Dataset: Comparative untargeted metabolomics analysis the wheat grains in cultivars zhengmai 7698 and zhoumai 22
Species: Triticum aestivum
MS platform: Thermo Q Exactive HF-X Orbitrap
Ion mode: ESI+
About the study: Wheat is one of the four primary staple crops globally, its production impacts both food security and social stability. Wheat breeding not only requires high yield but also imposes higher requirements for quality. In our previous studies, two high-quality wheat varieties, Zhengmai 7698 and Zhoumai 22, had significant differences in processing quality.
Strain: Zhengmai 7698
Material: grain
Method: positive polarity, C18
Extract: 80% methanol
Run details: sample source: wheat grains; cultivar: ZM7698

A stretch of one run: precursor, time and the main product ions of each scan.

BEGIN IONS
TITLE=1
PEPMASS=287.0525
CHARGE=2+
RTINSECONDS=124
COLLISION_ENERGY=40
69.034 158
81.034 147
85.029 338
98.976 173
119.018 153
127.039 191
128.023 162
145.050 132
174.019 151
197.021 169
206.026 476
220.643 200
287.053 999
291.002 191
END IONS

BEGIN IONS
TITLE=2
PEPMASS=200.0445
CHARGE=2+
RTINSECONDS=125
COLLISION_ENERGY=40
85.029 90
96.053 163
98.976 92
122.097 121
124.048 123
136.112 99
140.046 287
141.050 999
142.087 83
156.074 342
164.107 397
170.996 88
182.118 122
183.912 127
END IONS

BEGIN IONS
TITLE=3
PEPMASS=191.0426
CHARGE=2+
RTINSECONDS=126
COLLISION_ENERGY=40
70.958 161
90.948 179
114.984 409
130.979 800
132.995 208
144.958 184
145.966 211
148.076 999
148.990 293
158.974 286
162.969 191
163.977 167
176.985 344
177.956 373
END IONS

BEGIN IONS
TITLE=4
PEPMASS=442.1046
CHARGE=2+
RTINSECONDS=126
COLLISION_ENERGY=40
85.029 533
97.029 232
127.039 411
145.049 267
197.972 249
198.970 245
214.184 433
234.989 402
272.065 783
276.004 529
277.001 999
307.011 263
362.096 319
397.043 251
END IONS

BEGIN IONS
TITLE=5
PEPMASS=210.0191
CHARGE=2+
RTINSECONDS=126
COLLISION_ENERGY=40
55.935 172
90.948 85
105.935 222
111.008 84
129.018 999
139.002 352
147.029 534
149.961 600
157.013 456
166.048 244
167.971 247
175.024 475
193.035 82
216.452 216
END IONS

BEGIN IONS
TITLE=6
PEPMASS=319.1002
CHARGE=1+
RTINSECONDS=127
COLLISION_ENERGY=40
124.928 32
130.981 44
157.048 107
160.133 167
193.989 31
208.883 45
216.812 294
218.870 46
260.233 34
287.958 50
300.969 81
305.967 95
308.899 43
319.100 999
END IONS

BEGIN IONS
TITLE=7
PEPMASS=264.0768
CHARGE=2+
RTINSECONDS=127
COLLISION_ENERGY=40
72.938 225
85.029 182
89.940 112
90.948 116
122.071 999
127.039 120
144.048 278
155.019 108
183.050 159
191.972 417
208.883 154
217.235 161
245.050 195
245.945 117
END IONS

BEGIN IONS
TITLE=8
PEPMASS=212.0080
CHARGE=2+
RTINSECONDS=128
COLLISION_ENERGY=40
89.008 559
98.013 314
101.997 771
103.039 324
110.060 525
111.002 688
134.005 768
135.002 390
144.008 512
147.992 385
156.997 934
158.996 532
180.000 999
300.974 482
END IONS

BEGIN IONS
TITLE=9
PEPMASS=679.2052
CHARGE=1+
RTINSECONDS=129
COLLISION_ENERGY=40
50.030 199
178.922 186
300.972 570
315.918 179
436.066 184
449.929 232
471.064 195
679.203 999
END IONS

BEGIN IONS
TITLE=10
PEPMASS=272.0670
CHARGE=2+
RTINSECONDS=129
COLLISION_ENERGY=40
73.029 247
85.029 211
98.976 261
146.023 186
158.997 222
170.997 216
182.034 697
191.039 973
200.044 422
213.511 341
219.018 190
261.029 181
263.060 241
272.065 999
END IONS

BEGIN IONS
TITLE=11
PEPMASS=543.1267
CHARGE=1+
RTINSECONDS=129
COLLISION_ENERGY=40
125.829 29
300.962 41
328.056 30
381.078 127
382.020 45
543.133 999
END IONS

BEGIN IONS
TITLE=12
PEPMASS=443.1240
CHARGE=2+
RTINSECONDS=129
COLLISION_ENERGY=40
85.029 188
134.975 143
182.035 216
191.039 388
198.969 227
200.046 159
220.535 217
272.065 999
272.567 154
277.001 666
281.071 196
307.012 177
362.096 281
397.045 156
END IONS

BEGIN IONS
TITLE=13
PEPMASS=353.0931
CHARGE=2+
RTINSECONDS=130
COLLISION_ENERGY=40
57.034 98
85.029 151
127.039 101
161.028 128
173.021 121
182.034 272
191.040 221
217.811 287
261.029 109
263.059 242
272.065 843
272.568 177
300.965 122
353.090 999
END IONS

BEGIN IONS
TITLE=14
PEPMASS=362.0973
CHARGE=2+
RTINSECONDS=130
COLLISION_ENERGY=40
69.034 248
85.029 481
97.029 262
127.039 411
145.050 346
182.034 249
191.040 467
200.045 370
216.873 587
216.900 274
272.067 408
281.071 999
300.967 248
362.094 266
END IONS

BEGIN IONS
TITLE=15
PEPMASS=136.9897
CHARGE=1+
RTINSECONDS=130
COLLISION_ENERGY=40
60.939 920
62.367 535
101.819 558
106.944 999
108.959 773
123.368 451
END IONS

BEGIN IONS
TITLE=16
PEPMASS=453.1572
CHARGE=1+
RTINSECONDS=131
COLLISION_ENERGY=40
51.013 27
214.054 45
214.091 169
214.132 39
214.164 30
247.170 25
300.936 26
300.980 38
453.158 999
END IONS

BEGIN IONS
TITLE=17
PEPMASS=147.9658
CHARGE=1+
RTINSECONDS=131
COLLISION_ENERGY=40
62.388 999
65.408 487
108.067 544
121.949 543
127.728 588
128.441 546
END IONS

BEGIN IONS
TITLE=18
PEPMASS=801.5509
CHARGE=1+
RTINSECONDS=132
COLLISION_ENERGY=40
85.029 256
107.035 239
116.003 233
145.822 195
300.896 319
300.961 957
801.542 999
END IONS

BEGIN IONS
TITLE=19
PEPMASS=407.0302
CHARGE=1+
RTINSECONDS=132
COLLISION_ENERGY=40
117.039 130
119.019 102
127.024 205
145.035 391
185.066 79
195.050 120
213.061 137
214.163 999
215.016 291
239.040 98
300.953 206
301.039 102
371.010 82
389.017 94
END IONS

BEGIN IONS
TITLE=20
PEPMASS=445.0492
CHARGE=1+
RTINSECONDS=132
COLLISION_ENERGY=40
134.959 123
147.879 96
160.976 148
178.982 104
184.975 95
200.971 113
218.980 115
236.991 303
279.002 999
287.052 98
290.999 99
300.969 319
309.014 136
399.045 209
END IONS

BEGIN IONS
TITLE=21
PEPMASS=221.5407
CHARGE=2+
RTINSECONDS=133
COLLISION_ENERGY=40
58.066 999
72.938 24
74.061 37
90.948 24
104.107 100
148.076 59
158.060 42
160.076 53
175.087 66
175.977 23
216.139 54
END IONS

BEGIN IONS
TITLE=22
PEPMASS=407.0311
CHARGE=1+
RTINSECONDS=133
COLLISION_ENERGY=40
117.040 204
119.019 327
127.024 381
145.035 999
185.067 342
195.051 431
208.885 209
213.061 358
215.018 488
231.077 179
245.062 204
300.975 234
301.040 284
389.023 354
END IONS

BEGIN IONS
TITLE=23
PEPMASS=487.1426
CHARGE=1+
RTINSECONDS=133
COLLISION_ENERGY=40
80.037 25
96.951 21
113.910 26
244.104 26
281.873 23
300.952 84
381.954 23
487.142 999
END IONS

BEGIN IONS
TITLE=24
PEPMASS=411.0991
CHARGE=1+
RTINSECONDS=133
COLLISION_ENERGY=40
124.991 129
143.019 225
155.019 173
161.029 159
167.019 161
173.029 130
179.019 122
185.030 216
214.970 637
214.997 520
245.051 999
275.064 121
300.976 311
365.092 171
END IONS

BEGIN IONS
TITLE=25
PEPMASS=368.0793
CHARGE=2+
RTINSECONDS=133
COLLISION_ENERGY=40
62.415 73
62.418 72
73.029 88
85.029 105
158.997 60
170.997 73
182.034 101
191.039 292
214.181 627
219.018 94
261.029 79
272.065 999
272.567 169
300.981 125
END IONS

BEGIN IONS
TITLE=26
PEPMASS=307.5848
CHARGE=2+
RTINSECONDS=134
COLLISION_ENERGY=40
58.996 88
76.022 997
84.045 664
116.017 252
130.050 418
142.032 122
144.012 181
162.022 595
170.027 56
177.033 53
179.049 999
231.044 61
233.059 303
245.060 59
END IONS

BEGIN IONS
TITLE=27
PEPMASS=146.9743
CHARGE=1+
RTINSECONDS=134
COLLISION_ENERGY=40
53.940 143
68.998 452
87.008 292
90.948 187
119.049 290
124.950 142
129.018 999
130.893 143
132.958 169
END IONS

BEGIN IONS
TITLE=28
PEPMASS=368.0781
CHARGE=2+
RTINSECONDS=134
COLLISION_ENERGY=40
62.379 88
73.029 98
85.029 106
97.029 121
98.976 66
146.023 116
170.997 75
182.034 132
191.040 186
200.044 106
216.472 398
272.065 999
272.568 310
300.970 129
END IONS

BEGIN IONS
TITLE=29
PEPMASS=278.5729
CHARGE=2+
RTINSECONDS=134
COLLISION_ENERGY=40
55.935 287
72.938 615
84.045 330
90.948 684
129.972 243
130.050 289
132.959 508
147.982 418
149.023 645
165.992 517
205.988 999
215.642 325
259.963 233
264.964 391
END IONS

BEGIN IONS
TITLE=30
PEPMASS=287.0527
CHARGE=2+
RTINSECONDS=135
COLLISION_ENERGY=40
69.034 126
81.034 96
85.029 348
97.029 161
98.976 185
119.018 106
127.039 173
143.002 145
174.019 149
197.021 141
206.026 507
221.035 107
287.054 999
291.003 170
END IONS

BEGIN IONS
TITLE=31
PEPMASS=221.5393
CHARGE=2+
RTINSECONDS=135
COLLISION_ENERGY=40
58.066 999
59.069 26
72.938 32
74.061 40
90.948 27
104.107 112
130.065 31
132.044 22
146.060 22
148.076 65
158.060 56
160.076 54
175.087 98
176.071 22
END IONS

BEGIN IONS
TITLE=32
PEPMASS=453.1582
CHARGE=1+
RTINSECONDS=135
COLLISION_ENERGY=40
58.041 15
76.015 14
291.104 34
300.973 79
350.834 15
362.701 14
453.158 999
END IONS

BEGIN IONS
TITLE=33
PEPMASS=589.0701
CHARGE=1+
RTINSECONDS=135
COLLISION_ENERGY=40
132.958 363
144.958 226
158.974 254
174.969 303
186.969 385
198.970 418
216.823 720
216.979 275
234.990 284
277.001 999
300.973 223
307.010 399
337.022 268
423.082 236
END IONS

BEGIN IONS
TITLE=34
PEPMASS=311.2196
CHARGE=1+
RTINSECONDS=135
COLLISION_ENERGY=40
52.905 37
55.935 82
72.938 41
83.086 47
118.910 54
136.930 39
140.154 39
217.835 275
237.010 43
282.798 43
300.953 70
311.219 999
END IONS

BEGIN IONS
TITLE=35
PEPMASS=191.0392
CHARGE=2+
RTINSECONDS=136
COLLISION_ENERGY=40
70.959 193
90.948 193
114.984 465
130.979 884
132.995 215
144.959 200
145.967 290
148.076 999
148.990 348
158.974 286
162.969 212
163.977 192
176.985 455
177.956 400
END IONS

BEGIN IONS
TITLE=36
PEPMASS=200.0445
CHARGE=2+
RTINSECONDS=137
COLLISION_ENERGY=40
55.935 76
95.050 71
96.053 152
124.048 133
140.047 298
141.050 999
156.074 289
160.014 59
164.107 85
182.053 71
183.912 149
201.923 103
215.604 57
215.631 92
END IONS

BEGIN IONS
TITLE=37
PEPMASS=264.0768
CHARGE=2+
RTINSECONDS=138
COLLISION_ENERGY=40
72.938 170
85.029 121
90.948 146
97.029 97
122.072 999
127.040 109
132.958 102
144.048 243
183.051 124
191.971 275
208.884 230
219.322 130
236.879 103
245.051 152
END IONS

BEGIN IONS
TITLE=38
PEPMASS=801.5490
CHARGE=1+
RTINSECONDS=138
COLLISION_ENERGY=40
59.010 201
220.876 276
300.906 367
300.967 999
400.837 273
801.543 904
END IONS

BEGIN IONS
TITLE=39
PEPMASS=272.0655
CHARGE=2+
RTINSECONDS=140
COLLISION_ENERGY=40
73.029 241
85.029 181
97.029 165
98.976 181
146.023 175
158.996 179
161.029 161
170.997 181
182.034 480
191.039 987
200.044 300
219.018 186
263.060 205
272.065 999
END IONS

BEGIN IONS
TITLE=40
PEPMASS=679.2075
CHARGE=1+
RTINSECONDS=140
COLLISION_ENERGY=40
66.905 204
110.046 233
300.973 663
679.206 999
END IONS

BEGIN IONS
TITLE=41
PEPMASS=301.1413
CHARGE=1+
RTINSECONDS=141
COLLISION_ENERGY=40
70.065 60
84.044 68
84.960 58
155.973 68
181.049 66
187.914 54
217.755 125
230.056 94
258.052 154
273.027 102
286.046 130
291.035 58
298.824 64
301.141 999
END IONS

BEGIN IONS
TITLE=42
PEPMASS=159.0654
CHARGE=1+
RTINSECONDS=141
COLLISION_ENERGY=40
56.944 181
60.082 265
70.959 176
72.939 128
80.946 276
98.956 128
112.972 112
114.984 181
116.966 365
130.981 999
144.998 539
145.035 117
148.990 203
156.998 124
END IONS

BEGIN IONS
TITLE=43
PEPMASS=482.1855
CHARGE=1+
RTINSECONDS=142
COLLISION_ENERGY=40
85.029 308
109.028 238
140.068 999
213.807 207
213.839 471
213.881 689
213.922 151
300.952 336
301.788 123
END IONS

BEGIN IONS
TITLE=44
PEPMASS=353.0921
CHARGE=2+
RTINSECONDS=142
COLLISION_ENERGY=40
62.375 166
73.029 154
85.029 202
182.034 280
191.039 348
201.009 152
216.725 999
219.019 154
263.061 271
272.065 905
300.947 152
300.980 160
310.915 129
353.092 841
END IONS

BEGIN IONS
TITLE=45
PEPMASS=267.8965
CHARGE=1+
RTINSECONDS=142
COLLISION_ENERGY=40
136.062 999
END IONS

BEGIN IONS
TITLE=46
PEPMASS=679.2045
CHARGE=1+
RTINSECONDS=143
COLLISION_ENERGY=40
67.931 189
95.047 200
153.877 194
216.943 773
216.970 842
217.170 205
235.795 211
300.951 201
558.817 225
679.204 999
END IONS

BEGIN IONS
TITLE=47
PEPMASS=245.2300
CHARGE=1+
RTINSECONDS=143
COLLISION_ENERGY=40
55.935 66
59.032 44
84.045 44
91.058 34
113.035 999
116.071 38
133.050 37
183.912 180
201.923 72
202.964 38
213.923 58
217.954 34
227.938 119
245.228 90
END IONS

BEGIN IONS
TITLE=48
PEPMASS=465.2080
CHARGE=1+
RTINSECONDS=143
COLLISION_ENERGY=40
98.060 166
99.044 113
215.054 999
239.105 88
300.727 86
300.952 248
303.154 275
304.139 573
321.139 90
344.137 86
465.205 342
END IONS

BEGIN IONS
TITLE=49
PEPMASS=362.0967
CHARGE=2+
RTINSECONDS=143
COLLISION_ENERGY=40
69.034 377
85.029 978
97.029 403
127.039 830
145.049 385
191.040 679
201.037 381
215.024 703
215.062 999
221.551 418
221.573 531
272.066 393
281.070 950
300.965 761
END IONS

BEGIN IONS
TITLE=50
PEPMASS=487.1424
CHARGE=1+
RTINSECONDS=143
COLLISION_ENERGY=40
259.077 23
333.285 19
347.094 53
434.330 18
487.142 999
END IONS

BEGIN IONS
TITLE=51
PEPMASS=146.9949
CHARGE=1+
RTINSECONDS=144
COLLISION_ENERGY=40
56.943 438
89.991 435
90.948 999
119.049 845
END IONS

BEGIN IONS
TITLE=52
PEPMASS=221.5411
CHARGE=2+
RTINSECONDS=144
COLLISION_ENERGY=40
58.066 999
74.061 47
90.949 33
104.107 123
105.935 27
130.065 60
132.044 41
148.076 71
157.077 27
158.060 109
160.076 69
175.087 197
175.977 29
300.955 28
END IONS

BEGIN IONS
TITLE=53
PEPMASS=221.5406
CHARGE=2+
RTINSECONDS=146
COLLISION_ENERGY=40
55.935 33
58.066 999
72.938 29
74.061 47
104.107 127
130.065 46
132.044 37
148.076 75
158.060 100
160.075 68
175.087 181
175.977 34
213.978 42
214.005 47
END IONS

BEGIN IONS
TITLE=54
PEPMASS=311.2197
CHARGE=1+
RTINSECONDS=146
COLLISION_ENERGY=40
55.935 67
109.909 36
121.065 71
183.912 46
185.018 42
300.941 124
300.984 133
311.219 999
END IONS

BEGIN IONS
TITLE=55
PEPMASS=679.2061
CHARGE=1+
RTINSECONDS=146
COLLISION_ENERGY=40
51.955 108
215.785 408
215.811 999
300.974 292
373.153 143
679.208 710
END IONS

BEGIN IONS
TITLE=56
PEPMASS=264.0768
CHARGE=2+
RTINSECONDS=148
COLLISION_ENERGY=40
72.938 200
85.029 136
90.948 141
122.071 999
144.049 304
183.052 137
190.874 122
191.973 117
208.883 340
215.250 638
220.883 119
226.894 136
245.051 207
300.965 168
END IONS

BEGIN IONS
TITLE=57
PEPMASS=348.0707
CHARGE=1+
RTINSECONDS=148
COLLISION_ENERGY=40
69.034 27
97.028 93
136.062 999
300.977 43
348.075 92
END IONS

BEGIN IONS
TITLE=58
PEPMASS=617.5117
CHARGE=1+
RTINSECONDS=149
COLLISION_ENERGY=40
67.055 254
69.071 279
84.046 298
274.323 293
300.957 616
522.179 277
617.515 999
END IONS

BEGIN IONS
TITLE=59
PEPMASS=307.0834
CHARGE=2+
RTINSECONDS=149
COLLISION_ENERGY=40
76.022 190
76.040 193
84.045 999
130.050 880
131.045 94
162.022 145
177.033 211
179.048 208
185.038 90
231.043 269
235.020 136
243.043 94
275.567 139
355.074 256
END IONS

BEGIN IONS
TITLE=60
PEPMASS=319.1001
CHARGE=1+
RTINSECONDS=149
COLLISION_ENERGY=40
55.935 59
72.938 58
84.960 46
208.884 55
214.882 54
218.868 92
299.033 64
300.953 59
302.043 59
319.099 999
END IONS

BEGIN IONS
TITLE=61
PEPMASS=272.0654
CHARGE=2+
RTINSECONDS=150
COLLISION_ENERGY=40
73.029 184
85.029 192
97.029 173
98.976 228
158.997 229
170.997 180
176.024 185
182.033 564
191.039 999
200.045 296
217.598 239
243.990 232
263.060 226
272.065 958
END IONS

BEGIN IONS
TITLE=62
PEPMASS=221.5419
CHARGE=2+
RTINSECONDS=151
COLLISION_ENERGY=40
55.935 29
58.066 999
59.069 25
72.938 35
74.061 47
90.948 48
104.107 90
130.066 46
148.076 52
158.060 77
160.076 57
174.992 26
175.087 152
175.977 29
END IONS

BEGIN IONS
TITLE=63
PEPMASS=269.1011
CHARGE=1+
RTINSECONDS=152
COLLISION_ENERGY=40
55.935 16
57.034 12
57.936 10
72.938 11
95.086 12
110.071 11
136.062 999
137.066 790
236.877 11
237.220 10
255.881 28
END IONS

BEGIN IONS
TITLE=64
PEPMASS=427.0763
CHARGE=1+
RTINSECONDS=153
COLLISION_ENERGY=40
98.976 517
110.976 237
136.062 369
158.997 219
170.997 334
182.997 401
201.007 576
218.043 486
219.018 265
243.018 327
261.029 999
279.039 280
321.050 419
427.076 487
END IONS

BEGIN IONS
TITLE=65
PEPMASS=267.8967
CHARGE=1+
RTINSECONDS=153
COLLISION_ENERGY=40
136.062 999
END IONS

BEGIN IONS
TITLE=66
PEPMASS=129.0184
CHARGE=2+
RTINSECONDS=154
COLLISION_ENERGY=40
51.350 129
57.364 143
61.693 125
62.363 209
65.673 136
66.899 144
96.938 146
101.569 136
102.287 138
218.066 999
END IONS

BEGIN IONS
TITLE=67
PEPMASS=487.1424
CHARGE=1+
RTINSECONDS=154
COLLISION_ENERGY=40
93.898 44
162.028 51
300.961 94
347.097 81
356.774 43
487.142 999
END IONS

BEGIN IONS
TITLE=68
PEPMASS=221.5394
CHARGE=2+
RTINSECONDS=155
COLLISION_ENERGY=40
55.935 28
58.066 999
72.938 31
74.061 40
90.948 43
104.107 107
130.065 52
132.045 28
148.076 73
158.060 80
160.076 71
175.087 156
175.978 34
217.411 48
END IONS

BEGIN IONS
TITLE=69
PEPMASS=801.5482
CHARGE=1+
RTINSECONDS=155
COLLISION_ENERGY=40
274.127 230
300.954 682
301.008 310
801.552 999
END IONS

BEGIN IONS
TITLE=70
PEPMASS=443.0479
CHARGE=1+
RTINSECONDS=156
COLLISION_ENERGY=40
132.958 312
174.969 186
186.969 194
198.968 257
217.801 999
234.991 238
272.064 436
277.001 719
300.965 347
358.206 153
END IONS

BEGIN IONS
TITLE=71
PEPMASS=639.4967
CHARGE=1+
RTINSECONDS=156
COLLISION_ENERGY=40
51.642 136
57.717 149
61.516 143
62.495 336
62.804 145
67.613 172
202.585 168
246.550 181
265.697 183
300.941 544
300.985 684
639.491 999
END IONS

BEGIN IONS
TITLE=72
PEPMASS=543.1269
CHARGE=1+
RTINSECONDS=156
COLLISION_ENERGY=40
300.941 185
300.980 163
323.988 103
381.079 119
543.132 999
END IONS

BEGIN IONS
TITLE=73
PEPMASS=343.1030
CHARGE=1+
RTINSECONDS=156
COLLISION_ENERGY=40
54.995 66
74.988 64
100.911 71
132.918 77
153.055 80
181.050 999
182.083 82
300.972 97
343.106 87
END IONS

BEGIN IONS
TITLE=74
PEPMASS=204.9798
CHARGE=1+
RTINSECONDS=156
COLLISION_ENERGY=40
58.066 999
108.081 31
146.060 24
159.081 23
190.997 40
END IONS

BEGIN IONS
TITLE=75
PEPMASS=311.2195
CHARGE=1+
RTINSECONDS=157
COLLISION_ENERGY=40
55.935 52
121.065 72
138.085 47
300.958 69
311.219 999
END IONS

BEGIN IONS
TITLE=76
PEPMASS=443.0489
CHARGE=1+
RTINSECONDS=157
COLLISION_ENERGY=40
79.056 77
118.046 63
158.975 89
182.035 71
186.969 105
198.969 89
213.979 999
234.991 81
272.066 245
277.001 353
281.072 89
300.965 287
307.009 94
362.099 70
END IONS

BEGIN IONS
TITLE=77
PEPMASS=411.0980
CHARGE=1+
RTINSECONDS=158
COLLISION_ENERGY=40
79.037 135
118.964 136
130.910 157
143.018 209
155.019 136
161.030 168
167.020 148
185.030 246
239.034 129
245.051 999
275.059 283
290.127 152
300.959 401
365.095 246
END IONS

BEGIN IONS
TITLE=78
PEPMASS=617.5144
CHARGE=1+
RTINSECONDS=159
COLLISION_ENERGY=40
76.057 262
81.070 303
93.069 222
300.968 548
617.510 999
END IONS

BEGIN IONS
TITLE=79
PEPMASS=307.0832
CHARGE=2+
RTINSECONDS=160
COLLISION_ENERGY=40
76.022 242
76.040 185
84.045 999
130.050 846
162.022 191
177.033 203
179.049 348
217.007 210
231.044 289
233.059 86
235.021 110
275.568 101
298.570 105
355.075 245
END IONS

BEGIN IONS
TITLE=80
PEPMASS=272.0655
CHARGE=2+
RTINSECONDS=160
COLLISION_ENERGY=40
85.029 218
98.976 197
158.997 243
176.023 388
182.033 623
191.039 806
200.043 253
213.981 192
216.892 226
216.983 416
219.019 190
243.990 295
258.902 226
272.065 999
END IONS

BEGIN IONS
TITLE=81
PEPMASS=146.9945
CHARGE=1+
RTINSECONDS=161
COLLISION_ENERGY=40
72.938 166
74.953 135
90.948 230
91.054 236
103.940 158
119.049 999
END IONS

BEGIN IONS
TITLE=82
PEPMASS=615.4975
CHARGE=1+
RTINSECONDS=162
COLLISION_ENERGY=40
59.339 135
62.459 156
67.194 145
78.302 137
221.562 322
221.583 167
221.620 166
244.787 186
300.974 458
615.492 999
END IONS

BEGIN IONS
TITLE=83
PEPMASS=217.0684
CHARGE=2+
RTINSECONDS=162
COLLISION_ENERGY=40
114.985 220
116.071 251
130.979 333
138.994 280
158.974 999
170.914 230
176.985 450
177.957 313
183.912 561
186.970 195
188.925 371
201.923 320
202.965 421
217.067 344
END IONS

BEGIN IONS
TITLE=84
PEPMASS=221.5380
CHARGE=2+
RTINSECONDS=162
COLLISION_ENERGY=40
55.935 30
58.066 999
72.938 35
74.061 43
90.948 41
104.107 96
130.065 57
132.045 36
148.076 68
158.060 91
160.076 61
174.992 32
175.087 190
215.794 57
END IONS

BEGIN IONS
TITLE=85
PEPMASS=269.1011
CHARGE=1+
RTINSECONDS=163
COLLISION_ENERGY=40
69.071 11
110.072 22
136.062 999
137.066 820
183.913 12
254.884 11
255.880 21
END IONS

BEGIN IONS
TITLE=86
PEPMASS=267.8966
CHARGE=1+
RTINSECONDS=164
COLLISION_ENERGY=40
136.062 999
END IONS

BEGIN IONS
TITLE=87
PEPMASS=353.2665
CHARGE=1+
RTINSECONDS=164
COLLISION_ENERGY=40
107.884 187
184.959 217
215.162 704
215.198 367
261.031 201
272.066 999
273.714 202
300.983 176
353.264 452
END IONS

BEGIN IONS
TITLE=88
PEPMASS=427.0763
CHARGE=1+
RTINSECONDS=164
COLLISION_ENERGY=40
98.976 656
110.976 392
136.062 491
158.997 266
170.997 417
182.998 288
201.007 584
216.124 518
216.150 664
219.018 333
243.018 301
261.029 999
321.049 423
427.076 649
END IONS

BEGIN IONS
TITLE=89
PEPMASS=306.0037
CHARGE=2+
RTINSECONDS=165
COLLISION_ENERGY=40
55.935 150
62.436 87
72.938 128
90.948 93
98.060 99
132.958 101
144.959 172
161.962 163
174.039 239
213.627 999
227.972 227
273.889 107
300.973 247
306.003 138
END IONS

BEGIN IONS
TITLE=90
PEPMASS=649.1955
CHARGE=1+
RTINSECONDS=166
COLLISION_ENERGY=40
103.089 103
287.193 107
300.970 193
347.095 115
365.105 151
538.378 118
649.197 999
END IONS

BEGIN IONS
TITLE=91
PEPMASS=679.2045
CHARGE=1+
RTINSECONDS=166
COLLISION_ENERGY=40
103.946 249
252.997 233
300.961 547
568.477 245
649.819 236
679.202 999
END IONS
